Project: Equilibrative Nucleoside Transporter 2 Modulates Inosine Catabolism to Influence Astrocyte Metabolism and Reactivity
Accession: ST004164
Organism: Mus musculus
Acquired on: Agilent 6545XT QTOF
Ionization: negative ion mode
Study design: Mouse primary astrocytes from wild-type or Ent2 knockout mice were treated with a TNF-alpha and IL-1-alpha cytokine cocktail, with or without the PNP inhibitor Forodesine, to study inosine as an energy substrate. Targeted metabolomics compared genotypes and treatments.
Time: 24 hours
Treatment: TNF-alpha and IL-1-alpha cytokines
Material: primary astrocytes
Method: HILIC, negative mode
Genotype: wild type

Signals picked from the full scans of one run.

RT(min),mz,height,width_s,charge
0.23,131.0,2.9e2,10,-
0.28,117.0,3.2e2,2,-
0.31,69.0,2.8e2,8,-
0.33,194.9,3.2e2,10,-
0.36,117.0,3.4e2,9,-
0.41,194.9,2.9e2,2,-
0.46,231.0,3.0e2,5,-
0.47,283.3,2.3e2,2,-
0.53,87.0,3.0e2,5,-
0.54,194.9,3.1e2,20,-
0.58,231.0,2.5e2,8,-
0.68,73.0,2.9e2,3,-
0.73,117.0,3.3e2,4,-
0.75,73.0,3.4e2,5,-
0.94,340.8,2.6e2,4,-
1.10,340.8,2.9e2,5,-
1.57,72.0,3.0e2,4,-
1.57,355.0,3.0e2,7,-
1.72,143.1,3.4e2,6,-
1.74,117.1,2.9e2,3,-
1.82,165.0,3.2e2,8,-
1.84,280.0,3.5e2,2,-
1.89,99.9,2.5e2,3,-
1.90,88.0,2.6e2,3,-
2.12,103.0,3.4e2,4,-
2.32,355.1,3.5e2,7,-
2.34,217.0,2.6e2,4,-
2.36,154.9,3.1e2,4,-
2.48,296.0,3.4e2,5,-
2.56,328.0,3.4e2,2,-
2.86,257.9,3.3e2,12,-
2.91,69.0,2.6e2,5,-
2.94,73.0,2.9e2,6,-
3.04,287.0,3.0e2,4,-
3.13,199.0,3.3e2,2,-
3.16,116.9,3.3e2,10,-
3.18,187.1,2.8e2,3,-
3.22,66.0,3.3e2,21,-
3.30,744.8,3.1e2,3,-
3.30,1022.7,2.6e2,2,-
3.31,953.7,3.2e2,3,-
3.31,689.8,3.1e2,8,-
3.32,952.7,3.0e2,4,-
3.35,1177.7,3.2e2,15,-
3.37,1030.7,2.8e2,4,-
3.38,1180.7,3.3e2,10,-
3.40,1010.8,3.5e2,16,1
3.45,989.8,3.2e2,13,-
3.45,1304.7,2.9e2,4,-
3.46,1108.7,3.0e2,5,-
3.49,1256.7,3.4e2,11,-
3.49,847.8,3.1e2,14,-
3.49,1059.7,3.0e2,12,-
3.50,787.8,2.7e2,4,-
3.51,749.8,3.1e2,14,-
3.52,1060.7,3.0e2,15,-
3.54,1335.7,2.5e2,2,-
3.55,1207.7,3.3e2,12,-
3.56,1108.7,2.8e2,4,-
3.56,1180.7,2.4e2,3,-
3.58,1187.2,3.2e2,3,-
3.58,1332.7,2.9e2,9,-
3.59,1089.3,3.0e2,3,-
3.59,1188.7,2.5e2,6,-
3.60,1255.7,3.3e2,14,-
3.60,1157.7,2.9e2,10,-
3.67,960.0,2.8e2,3,-
3.69,1165.0,3.5e2,2,-
3.69,1149.0,3.4e2,2,-
3.73,599.0,3.2e2,2,-
3.74,337.0,2.7e2,2,-
3.75,159.0,3.5e2,5,-
3.76,482.9,2.8e2,3,-
3.77,205.0,3.0e2,4,-
3.79,115.0,3.4e2,7,-
3.79,302.9,3.1e2,2,-
3.85,334.9,2.8e2,4,-
3.86,117.0,3.1e2,3,-
3.95,236.9,3.4e2,22,-
3.99,167.0,3.2e2,5,-
4.00,101.1,3.3e2,4,-
4.05,131.0,3.3e2,3,-
4.08,99.0,2.5e2,5,-
4.25,195.1,2.7e2,3,-
4.50,103.0,3.3e2,3,-
4.50,71.0,2.9e2,3,-
4.54,74.0,3.4e2,3,-
4.55,190.0,3.4e2,3,-
4.67,97.0,2.5e2,7,-
4.79,99.0,2.6e2,6,-
4.79,61.0,2.6e2,8,-
4.84,78.0,3.3e2,5,-
4.86,165.0,3.2e2,4,-
4.94,97.0,2.5e2,3,-
4.96,78.0,3.2e2,4,-
5.31,99.9,3.1e2,4,-
5.41,259.0,2.6e2,3,-
5.43,80.0,2.9e2,5,-
5.47,398.9,3.0e2,2,-
5.72,425.1,3.4e2,2,-
5.74,280.0,2.8e2,4,-
5.76,112.0,3.0e2,5,-
5.76,176.9,3.0e2,3,-
5.83,296.0,3.2e2,5,-
5.87,141.0,2.7e2,6,-
5.88,164.0,3.4e2,4,-
5.91,625.9,2.4e2,2,-
5.92,588.0,3.0e2,3,-
5.98,172.1,3.3e2,2,-
5.98,128.0,3.3e2,2,-
6.02,273.0,3.0e2,2,-
6.04,99.9,3.1e2,7,-
6.13,337.0,2.9e2,4,-
6.13,99.9,2.9e2,2,-
6.15,136.9,3.1e2,4,-
6.48,80.9,2.9e2,9,-
6.53,192.0,2.7e2,8,-
6.75,155.9,3.1e2,9,-
6.78,80.9,3.0e2,3,-
6.81,189.0,2.3e2,6,-
7.01,175.0,3.1e2,30,-
7.22,259.6,3.1e2,16,-
7.22,156.9,2.5e2,3,-
7.25,258.9,3.4e2,9,-
7.26,189.0,3.3e2,19,-
7.28,179.0,2.9e2,6,-
7.31,265.1,2.6e2,4,-
7.34,179.0,2.8e2,2,-
7.38,344.0,2.9e2,5,-
7.42,258.9,3.3e2,8,-
7.46,265.1,3.1e2,5,-
7.48,344.0,3.0e2,7,-
7.49,80.9,2.8e2,10,-
7.50,199.0,3.2e2,8,-
7.50,120.0,2.5e2,4,-
7.51,179.0,3.4e2,9,-
7.52,252.0,3.4e2,22,-
7.52,259.6,3.1e2,7,-
7.72,80.9,3.2e2,3,-
7.75,99.9,3.4e2,10,-
7.76,265.1,2.9e2,8,-
7.78,483.7,2.7e2,6,-
7.80,257.0,3.0e2,12,-
7.80,120.0,2.9e2,10,-
7.83,80.9,3.2e2,5,-
7.89,156.9,3.3e2,13,-
7.90,257.0,2.9e2,3,-
7.92,295.0,3.1e2,7,-
7.95,80.9,2.8e2,8,-
8.01,292.9,2.4e2,3,-
8.03,295.0,2.9e2,5,-
8.11,336.9,2.8e2,9,-
8.11,292.9,2.4e2,3,-
8.17,208.0,2.9e2,7,-
8.19,426.1,3.0e2,15,-
8.21,257.0,3.4e2,3,-
8.23,120.0,3.2e2,6,-
8.26,483.7,3.3e2,8,-
8.32,295.0,3.2e2,14,-
8.41,208.0,3.1e2,14,-
8.46,120.0,3.4e2,5,-
8.46,99.9,2.9e2,3,-
8.52,303.5,3.1e2,3,-
8.55,80.9,2.4e2,3,-
8.57,483.4,3.5e2,23,-
8.60,483.7,2.9e2,5,-
8.62,179.0,3.0e2,7,-
8.69,426.1,2.6e2,3,-
8.82,80.9,3.2e2,15,-
8.91,208.0,3.1e2,13,-
8.91,233.0,3.4e2,2,-
8.97,483.4,3.5e2,7,-
8.99,179.0,3.1e2,17,-
8.99,80.9,2.7e2,6,-
9.01,265.1,3.5e2,30,-
9.06,484.1,3.1e2,5,-
9.14,478.1,2.9e2,2,-
9.14,301.0,2.9e2,5,-
9.19,281.1,2.5e2,4,-
9.22,99.9,2.6e2,6,-
9.24,478.1,3.5e2,38,-
9.26,508.1,2.7e2,3,-
9.28,484.1,3.1e2,6,-
9.28,80.9,2.8e2,4,-
9.28,233.0,2.7e2,10,-
9.31,195.9,3.1e2,9,-
9.33,301.0,3.5e2,4,-
9.34,303.5,3.4e2,14,-
9.35,179.0,2.8e2,3,-
9.38,396.9,2.9e2,5,-
9.42,516.6,3.1e2,10,-
9.48,303.5,2.6e2,5,-
9.50,508.1,2.6e2,4,-
9.55,260.1,2.9e2,4,-
9.58,335.9,2.7e2,4,-
9.61,120.0,3.5e2,3,-
9.62,484.1,3.3e2,5,-
9.64,233.0,3.4e2,12,-
9.67,85.0,3.3e2,6,-
9.68,517.1,3.4e2,5,-
